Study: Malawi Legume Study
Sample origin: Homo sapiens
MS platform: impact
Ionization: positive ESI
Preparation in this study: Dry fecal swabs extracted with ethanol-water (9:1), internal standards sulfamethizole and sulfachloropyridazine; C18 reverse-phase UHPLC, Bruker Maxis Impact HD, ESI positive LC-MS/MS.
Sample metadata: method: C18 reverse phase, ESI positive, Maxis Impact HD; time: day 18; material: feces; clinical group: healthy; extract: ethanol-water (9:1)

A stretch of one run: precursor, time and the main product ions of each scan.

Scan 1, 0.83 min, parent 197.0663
mass=126.0331; int=47
mass=140.0452; int=211
mass=158.0556; int=85
mass=174.0388; int=48
mass=174.9767; int=98
mass=179.0677; int=72
mass=180.0840; int=53
mass=182.0734; int=51
mass=184.1209; int=61
mass=197.0673; int=999

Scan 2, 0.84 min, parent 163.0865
mass=87.0257; int=140
mass=99.0461; int=94
mass=107.0466; int=119
mass=115.0197; int=244
mass=121.0503; int=106
mass=134.0334; int=100
mass=137.0036; int=259
mass=139.0591; int=97
mass=147.0710; int=103
mass=163.0863; int=999

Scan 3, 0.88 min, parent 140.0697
mass=84.9568; int=95
mass=97.0290; int=98
mass=97.0641; int=81
mass=98.0658; int=71
mass=99.0818; int=95
mass=113.9639; int=108
mass=115.9637; int=58
mass=133.0482; int=61
mass=140.0663; int=999

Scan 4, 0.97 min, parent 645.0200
mass=171.9951; int=625
mass=242.9157; int=625
mass=275.1087; int=729
mass=318.8784; int=791
mass=394.3838; int=687
mass=394.9384; int=687
mass=457.4217; int=583
mass=462.9245; int=604
mass=527.3142; int=604
mass=575.9282; int=999

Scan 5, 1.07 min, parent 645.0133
mass=80.9494; int=318
mass=231.0172; int=309
mass=335.9578; int=300
mass=341.9392; int=263
mass=346.9521; int=281
mass=444.9108; int=254
mass=500.9879; int=300
mass=578.9734; int=336
mass=616.3649; int=381
mass=645.0128; int=999

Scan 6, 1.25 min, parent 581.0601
mass=258.0128; int=137
mass=263.9930; int=134
mass=282.0044; int=244
mass=328.0125; int=467
mass=346.0277; int=244
mass=407.2354; int=101
mass=422.3045; int=101
mass=436.7902; int=101
mass=469.5272; int=107
mass=581.0536; int=999

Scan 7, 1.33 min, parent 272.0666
mass=140.0164; int=765
mass=151.0626; int=79
mass=166.0310; int=999
mass=167.0343; int=94
mass=182.0274; int=178
mass=194.0235; int=106
mass=208.0415; int=929
mass=212.0338; int=91
mass=226.0522; int=313
mass=227.0540; int=140

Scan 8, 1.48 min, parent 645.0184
mass=268.9635; int=325
mass=336.9400; int=370
mass=371.8348; int=382
mass=461.9070; int=382
mass=495.9437; int=325
mass=503.4090; int=393
mass=521.3419; int=438
mass=543.0684; int=370
mass=552.4489; int=325
mass=645.0113; int=999

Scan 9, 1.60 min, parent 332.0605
mass=140.0172; int=597
mass=149.0585; int=999
mass=152.0326; int=432
mass=182.0249; int=343
mass=206.0252; int=320
mass=208.0416; int=380
mass=248.0373; int=298
mass=258.0118; int=738
mass=271.0725; int=529
mass=282.0221; int=403

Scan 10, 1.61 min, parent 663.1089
mass=221.9914; int=194
mass=240.0031; int=219
mass=258.0107; int=999
mass=325.0529; int=340
mass=351.0302; int=454
mass=369.0422; int=372
mass=396.2783; int=103
mass=450.5135; int=114
mass=622.0311; int=196
mass=663.1073; int=568

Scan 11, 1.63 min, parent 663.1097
mass=221.9879; int=364
mass=240.0006; int=209
mass=258.0084; int=629
mass=276.0265; int=139
mass=325.0529; int=404
mass=351.0334; int=451
mass=369.0446; int=229
mass=507.0779; int=121
mass=622.0183; int=139
mass=663.1100; int=999

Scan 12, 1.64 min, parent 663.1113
mass=240.0011; int=262
mass=258.0101; int=945
mass=260.0041; int=140
mass=325.0515; int=555
mass=326.0562; int=171
mass=335.0671; int=133
mass=337.1024; int=156
mass=351.0349; int=248
mass=369.0437; int=368
mass=663.1125; int=999
